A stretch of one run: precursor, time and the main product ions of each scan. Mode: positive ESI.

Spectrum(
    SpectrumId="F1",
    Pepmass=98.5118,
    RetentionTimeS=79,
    productMz=np.array([96.0091, 90.9476, 87.0040, 77.9988]),
    i=np.array([9, 14, 100, 9])
)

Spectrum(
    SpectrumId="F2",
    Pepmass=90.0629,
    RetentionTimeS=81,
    productMz=np.array([90.0629, 88.0230, 87.0039, 79.0179]),
    i=np.array([13, 51, 22, 100])
)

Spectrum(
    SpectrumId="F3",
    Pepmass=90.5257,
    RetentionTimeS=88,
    productMz=np.array([88.0230, 79.0180]),
    i=np.array([47, 100])
)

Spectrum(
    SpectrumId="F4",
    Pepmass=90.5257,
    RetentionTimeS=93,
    productMz=np.array([88.0231, 79.0179]),
    i=np.array([47, 100])
)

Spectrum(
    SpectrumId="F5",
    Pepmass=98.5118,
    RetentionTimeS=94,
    productMz=np.array([96.0091, 90.9475, 87.0040, 77.9988]),
    i=np.array([7, 14, 100, 8])
)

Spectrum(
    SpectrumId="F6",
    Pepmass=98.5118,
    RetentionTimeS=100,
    productMz=np.array([96.0091, 90.9476, 87.0040, 81.0699, 77.9988]),
    i=np.array([8, 15, 100, 1, 10])
)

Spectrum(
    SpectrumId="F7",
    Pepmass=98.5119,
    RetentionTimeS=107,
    productMz=np.array([96.0093, 90.9475, 87.0040, 77.9987]),
    i=np.array([9, 15, 100, 8])
)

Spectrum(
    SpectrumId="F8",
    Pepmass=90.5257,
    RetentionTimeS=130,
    productMz=np.array([88.0230, 79.0179]),
    i=np.array([47, 100])
)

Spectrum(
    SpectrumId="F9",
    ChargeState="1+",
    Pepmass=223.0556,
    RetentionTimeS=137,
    productMz=np.array([223.0557, 206.1536, 189.0023, 188.0963, 186.0897, 185.0820, 169.0631, 164.1064, 159.0789, 108.0680, 107.0599, 85.0284]),
    i=np.array([100, 4, 1, 1, 37, 14, 1, 1, 1, 3, 1, 2])
)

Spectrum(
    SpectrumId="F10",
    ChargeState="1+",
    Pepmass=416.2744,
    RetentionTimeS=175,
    productMz=np.array([371.2170, 363.1795, 353.2065, 309.1798, 291.1695, 283.2006, 265.1903, 245.1530, 204.1379, 161.1322, 159.1167, 147.1166, 133.1008, 107.0700, 88.0392]),
    i=np.array([11, 9, 12, 100, 28, 2, 3, 2, 19, 5, 1, 1, 1, 2, 3])
)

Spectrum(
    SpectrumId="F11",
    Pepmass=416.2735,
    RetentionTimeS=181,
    productMz=np.array([398.2335, 381.1900, 371.2169, 363.1796, 354.2098, 353.2023, 335.1846, 310.1830, 309.1799, 292.1727, 291.1696, 265.1902, 265.1541, 263.1639, 247.1436, 243.0854, 221.1657, 219.1491, 215.0912, 205.1409, 204.1380, 202.1223, 180.1372, 162.1377, 161.1322, 159.1166, 147.1168, 137.0957, 133.1008, 119.0854, 107.0701, 99.0439, 91.0541, 89.0596, 88.0392, 81.0699]),
    i=np.array([1, 3, 7, 15, 11, 6, 4, 18, 100, 10, 8, 5, 6, 2, 14, 1, 2, 16, 2, 4, 35, 9, 1, 1, 5, 3, 2, 2, 2, 1, 4, 2, 1, 3, 5, 2])
)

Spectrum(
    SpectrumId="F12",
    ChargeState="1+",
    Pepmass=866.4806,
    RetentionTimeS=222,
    productMz=np.array([425.2277, 407.2173, 363.1914, 353.2069, 309.1801, 291.1697, 265.1552, 247.1437, 204.1381, 117.0545, 99.0439, 88.0393]),
    i=np.array([8, 2, 3, 10, 17, 7, 1, 2, 5, 2, 100, 1])
)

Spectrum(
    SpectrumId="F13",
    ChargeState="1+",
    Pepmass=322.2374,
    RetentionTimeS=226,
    productMz=np.array([322.2393, 277.2030, 276.1778, 275.1748, 233.1728, 210.1122, 179.1623, 166.0860, 165.0782, 162.1356, 161.1322, 134.1043, 133.1009, 120.0886, 119.0854, 106.0730, 105.0698, 91.0541, 84.0443, 82.0732, 81.0699, 79.0543]),
    i=np.array([24, 1, 100, 13, 2, 4, 1, 2, 5, 14, 8, 5, 4, 2, 3, 2, 3, 1, 2, 1, 3, 1])
)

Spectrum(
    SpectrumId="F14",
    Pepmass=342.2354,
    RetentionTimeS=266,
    productMz=np.array([342.2380, 296.1938, 295.1910, 294.1883, 268.1622, 267.1599, 266.1575, 265.1538, 250.1520, 249.1494, 248.1470, 247.1440, 207.1467, 206.1443, 205.1422, 204.1384, 203.1257, 202.1221, 164.1530, 163.1525, 163.1401, 162.1359, 161.1333, 160.1201, 159.1165, 148.1200, 147.1167, 134.1043, 133.1009, 120.0903, 106.0747, 105.0713, 102.0564, 90.0564, 82.0748, 81.0714]),
    i=np.array([4, 100, 26, 20, 21, 13, 12, 4, 29, 19, 20, 5, 30, 33, 52, 18, 12, 4, 7, 3, 6, 20, 8, 7, 4, 5, 3, 6, 4, 4, 3, 3, 4, 3, 4, 7])
)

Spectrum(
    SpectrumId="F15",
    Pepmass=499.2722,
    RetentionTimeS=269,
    productMz=np.array([410.2255, 409.2225, 408.2200, 294.1777, 293.1752, 292.1726, 291.1693, 118.0576, 117.0543, 102.0513, 101.0480, 100.0471, 99.0439, 88.0392]),
    i=np.array([14, 4, 3, 2, 3, 3, 1, 1, 3, 5, 21, 45, 100, 4])
)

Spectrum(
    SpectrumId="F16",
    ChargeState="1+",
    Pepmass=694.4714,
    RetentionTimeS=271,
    productMz=np.array([339.2275, 293.1852, 265.1538, 247.1435, 221.1645, 219.1493, 204.1381, 202.1218, 161.1321, 102.0546, 99.0440]),
    i=np.array([40, 100, 3, 4, 7, 3, 35, 1, 4, 1, 2])
)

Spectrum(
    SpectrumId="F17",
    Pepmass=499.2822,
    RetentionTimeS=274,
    productMz=np.array([410.2350, 409.2309, 408.2203, 294.1877, 293.1835, 292.1725, 118.0577, 117.0544, 102.0628, 102.0518, 101.0594, 101.0484, 100.0472, 99.0439, 88.0392]),
    i=np.array([9, 2, 1, 2, 1, 1, 1, 3, 6, 2, 23, 8, 33, 100, 2])
)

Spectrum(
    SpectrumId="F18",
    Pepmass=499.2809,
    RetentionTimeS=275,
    productMz=np.array([410.2354, 409.2313, 294.1884, 293.1841, 118.0577, 117.0543, 102.0627, 102.0517, 101.0594, 101.0483, 100.0472, 99.0439, 88.0392]),
    i=np.array([11, 2, 2, 1, 1, 3, 4, 2, 16, 8, 33, 100, 3])
)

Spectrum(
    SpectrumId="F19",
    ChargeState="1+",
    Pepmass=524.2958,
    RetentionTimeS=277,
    productMz=np.array([407.2168, 363.1912, 338.2146, 337.2115, 292.1728, 291.1695, 214.1152, 213.1118, 170.0891, 169.0857, 141.0908, 117.0544, 99.0439, 88.0392]),
    i=np.array([3, 1, 8, 4, 1, 5, 11, 16, 1, 3, 1, 4, 100, 3])
)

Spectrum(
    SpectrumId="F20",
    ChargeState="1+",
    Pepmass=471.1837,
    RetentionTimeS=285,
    productMz=np.array([471.1837, 443.1524, 415.1213, 397.1108, 285.1392, 275.1186, 273.1029, 257.1082, 255.1696, 239.0978, 209.1319, 179.0616, 161.0511, 159.0202, 133.1008, 131.0700, 113.0594]),
    i=np.array([12, 8, 7, 1, 2, 5, 1, 7, 2, 5, 4, 1, 2, 1, 17, 1, 100])
)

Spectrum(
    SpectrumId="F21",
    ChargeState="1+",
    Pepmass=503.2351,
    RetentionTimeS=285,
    productMz=np.array([503.2348, 486.2864, 459.2452, 431.2142, 415.2186, 409.2257, 387.2251, 371.2304, 359.1934, 343.1984, 337.2114, 315.1672, 293.1850, 289.1875, 256.1729, 255.1696, 250.1796, 114.0626, 113.0594, 99.0438, 88.0391]),
    i=np.array([100, 1, 4, 58, 4, 1, 6, 1, 44, 12, 1, 3, 1, 1, 1, 1, 1, 1, 3, 11, 1])
)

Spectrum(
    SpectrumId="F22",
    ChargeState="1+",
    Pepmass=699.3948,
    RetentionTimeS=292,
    productMz=np.array([699.3951, 627.3741, 583.3480, 511.3268, 467.3008, 337.2113, 291.1696, 265.1903, 221.1645, 204.1380, 161.1321, 133.1008, 117.0544, 99.0439, 88.0392]),
    i=np.array([3, 5, 11, 16, 4, 17, 2, 8, 25, 5, 3, 1, 4, 100, 3])
)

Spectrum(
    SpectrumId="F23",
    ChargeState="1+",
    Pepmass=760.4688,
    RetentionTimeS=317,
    productMz=np.array([385.2324, 273.1799, 255.1696, 212.1639, 168.1378, 131.0699, 113.0593, 88.0391]),
    i=np.array([81, 5, 28, 2, 3, 1, 100, 10])
)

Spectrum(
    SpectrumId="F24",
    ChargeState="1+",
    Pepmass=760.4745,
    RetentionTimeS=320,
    productMz=np.array([385.2332, 385.1851, 273.1803, 255.1698, 229.1065, 185.0805, 167.0701, 143.0704, 113.0595, 99.0439, 88.0392]),
    i=np.array([38, 16, 2, 15, 1, 2, 4, 1, 100, 1, 4])
)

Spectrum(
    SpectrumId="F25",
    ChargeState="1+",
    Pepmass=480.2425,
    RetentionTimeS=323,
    productMz=np.array([480.2418, 388.1794, 354.2185, 301.1109, 135.1039, 134.0960, 125.0149, 116.1066, 99.0438, 91.0540, 86.0599, 84.0807]),
    i=np.array([100, 40, 2, 4, 1, 1, 1, 1, 2, 36, 1, 1])
)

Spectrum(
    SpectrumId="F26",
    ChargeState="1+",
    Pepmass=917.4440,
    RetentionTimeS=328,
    productMz=np.array([917.4458, 831.4070, 745.3733, 743.3955, 659.3365, 657.3584, 615.3131, 430.2214, 386.2362, 385.2333, 256.1726, 255.1694, 201.0755, 170.1179, 114.0628, 113.0595, 99.0437, 88.0393]),
    i=np.array([32, 12, 8, 1, 9, 3, 5, 1, 7, 9, 5, 11, 4, 2, 11, 100, 2, 4])
)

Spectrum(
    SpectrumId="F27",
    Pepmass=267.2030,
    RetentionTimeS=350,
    productMz=np.array([267.2040, 161.1324, 155.0784, 154.0757, 153.0739, 152.0704, 140.0547, 139.0521, 138.0504, 137.0470, 109.0839]),
    i=np.array([100, 1, 26, 38, 19, 5, 6, 9, 6, 2, 1])
)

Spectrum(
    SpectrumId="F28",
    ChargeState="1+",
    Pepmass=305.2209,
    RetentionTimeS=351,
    productMz=np.array([264.1951, 152.0703, 137.0468, 80.0495]),
    i=np.array([100, 51, 11, 1])
)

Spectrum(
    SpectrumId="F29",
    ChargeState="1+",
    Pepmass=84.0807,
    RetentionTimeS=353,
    productMz=np.array([84.0808, 84.0555, 84.0444]),
    i=np.array([70, 13, 100])
)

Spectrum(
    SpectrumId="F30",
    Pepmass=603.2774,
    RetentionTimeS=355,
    productMz=np.array([603.2772, 433.2284, 336.1876, 335.1843, 292.1615, 291.1581, 210.1398, 195.1163, 187.0514, 162.0993, 161.0957, 159.0203, 147.1165, 136.0835, 135.0801, 133.1008, 119.0853, 114.0628, 113.0594]),
    i=np.array([12, 1, 5, 4, 15, 14, 3, 3, 14, 1, 3, 55, 2, 1, 4, 4, 1, 22, 100])
)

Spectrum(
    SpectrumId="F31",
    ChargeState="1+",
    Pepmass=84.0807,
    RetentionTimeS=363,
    productMz=np.array([84.0807, 84.0555, 84.0444]),
    i=np.array([52, 13, 100])
)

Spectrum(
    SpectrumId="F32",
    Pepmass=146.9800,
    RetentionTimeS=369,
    productMz=np.array([146.9801, 137.0959, 123.9641, 119.0853, 117.0697, 105.9535, 91.0541]),
    i=np.array([7, 3, 100, 21, 1, 13, 3])
)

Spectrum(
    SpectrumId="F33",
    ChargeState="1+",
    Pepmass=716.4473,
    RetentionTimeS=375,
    productMz=np.array([627.4016, 571.3365, 425.2279, 407.2173, 363.1893, 353.2066, 335.1960, 319.2263, 309.1798, 291.1698, 275.2002, 273.1482, 263.1638, 261.1483, 233.1891, 219.1725, 219.1379, 207.1014, 177.1273, 163.0752, 145.0645, 133.0855, 117.0546, 113.0596, 99.0439, 89.0597, 88.0393]),
    i=np.array([3, 2, 1, 21, 2, 4, 2, 100, 4, 15, 6, 1, 41, 1, 1, 2, 9, 7, 1, 10, 2, 2, 2, 3, 60, 2, 4])
)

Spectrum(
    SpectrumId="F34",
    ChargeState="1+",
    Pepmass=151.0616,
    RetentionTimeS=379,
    productMz=np.array([151.0626, 134.0598, 106.0650, 79.0543]),
    i=np.array([100, 32, 4, 1])
)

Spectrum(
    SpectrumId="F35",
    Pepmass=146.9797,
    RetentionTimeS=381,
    productMz=np.array([146.9801, 137.0958, 123.9641, 119.0853, 105.9536, 91.0540]),
    i=np.array([7, 2, 100, 12, 14, 2])
)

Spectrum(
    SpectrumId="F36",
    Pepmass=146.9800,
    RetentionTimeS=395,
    productMz=np.array([146.9800, 137.0957, 123.9641, 119.0853, 105.9536, 91.0541]),
    i=np.array([7, 2, 100, 10, 14, 1])
)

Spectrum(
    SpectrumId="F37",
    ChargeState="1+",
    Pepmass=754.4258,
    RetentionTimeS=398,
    productMz=np.array([642.3018, 624.2902, 552.2695, 526.2538, 508.2432, 407.2169, 405.2010, 302.2105, 291.1696, 289.1539, 264.1225, 262.1068, 246.1120, 218.0810, 190.0859, 174.0911, 146.0963, 99.0439, 88.0392]),
    i=np.array([2, 2, 4, 13, 6, 4, 1, 2, 1, 5, 23, 8, 18, 55, 1, 22, 2, 100, 3])
)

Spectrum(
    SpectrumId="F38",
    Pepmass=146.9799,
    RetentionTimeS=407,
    productMz=np.array([146.9802, 137.0958, 123.9642, 119.0854, 105.9536, 91.0540]),
    i=np.array([7, 1, 100, 10, 14, 1])
)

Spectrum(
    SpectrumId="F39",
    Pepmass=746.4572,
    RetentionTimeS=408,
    productMz=np.array([530.2882, 504.2699, 486.2586, 385.2331, 316.2256, 278.1375, 276.1225, 260.1274, 255.1698, 253.1545, 232.0966, 210.1486, 188.1066, 184.0733, 127.0750, 113.0595, 99.0439, 88.0392]),
    i=np.array([2, 12, 2, 7, 2, 1, 6, 5, 6, 1, 30, 1, 6, 3, 3, 100, 1, 3])
)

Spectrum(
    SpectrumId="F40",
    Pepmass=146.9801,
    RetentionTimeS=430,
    productMz=np.array([146.9802, 137.0959, 123.9642, 119.0854, 105.9537, 91.0541]),
    i=np.array([7, 1, 100, 9, 14, 1])
)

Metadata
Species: Homo sapiens
Instrument: Q Exactive
Preparation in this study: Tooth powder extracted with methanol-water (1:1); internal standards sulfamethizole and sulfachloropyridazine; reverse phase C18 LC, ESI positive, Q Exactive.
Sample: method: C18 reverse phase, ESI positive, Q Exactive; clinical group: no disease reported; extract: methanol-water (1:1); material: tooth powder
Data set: phase2 1000 teeth
Accession: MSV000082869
